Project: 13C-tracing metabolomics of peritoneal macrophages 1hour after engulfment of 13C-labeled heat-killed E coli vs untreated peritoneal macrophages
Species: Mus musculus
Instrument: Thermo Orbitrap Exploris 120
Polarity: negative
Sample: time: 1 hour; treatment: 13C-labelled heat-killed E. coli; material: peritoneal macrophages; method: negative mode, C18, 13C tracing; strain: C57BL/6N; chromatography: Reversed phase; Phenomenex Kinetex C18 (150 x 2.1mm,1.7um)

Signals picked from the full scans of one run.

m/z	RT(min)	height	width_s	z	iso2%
183.012	1.92	6.6e5	2	-	-
329.233	1.92	5.2e5	3	-	-
409.099	1.92	4.8e5	1	-	-
413.218	1.92	4.6e5	11	-	-
269.103	1.92	4.3e5	11	-	-
332.174	1.92	3.7e5	2	-	-
451.087	1.92	2.5e5	2	-	-
367.176	1.92	1.7e5	7	-	-
545.261	1.92	1.7e5	12	-	-
750.545	1.92	1.6e5	2	-	-
255.197	1.92	1.5e5	2	-	-
329.197	1.93	6.8e5	6	-	-
355.176	1.93	5.1e5	9	1	-
305.216	1.93	4.2e5	2	-	-
503.250	1.93	2.4e5	16	-	-
381.192	1.93	2.2e5	6	-	-
147.959	1.93	2.1e5	24	-	-
522.284	1.93	2.0e5	2	-	-
459.187	1.93	1.9e5	10	-	-
491.250	1.93	1.7e5	9	-	-
256.192	1.93	1.7e5	1	-	-
405.249	1.93	1.5e5	5	-	-
447.260	1.93	1.4e5	9	-	-
457.208	1.93	4.6e5	7	-	-
339.182	1.93	4.0e5	5	-	-
557.288	1.93	3.0e5	2	-	-
455.229	1.93	2.7e5	10	-	-
295.086	1.93	2.5e5	16	-	-
473.203	1.93	2.4e5	9	-	-
545.297	1.93	2.0e5	8	-	-
531.245	1.93	1.6e5	8	-	-
141.092	1.93	1.4e5	4	-	-
637.360	1.94	8.8e5	1	1	-
211.036	1.94	4.8e5	2	-	-
177.092	1.94	3.9e5	4	-	-
179.108	1.94	1.9e5	2	-	-
817.579	1.94	1.6e5	1	-	-
197.082	1.94	1.5e5	2	-	-
541.266	1.94	1.5e5	2	-	-
439.234	1.94	1.4e5	2	-	-
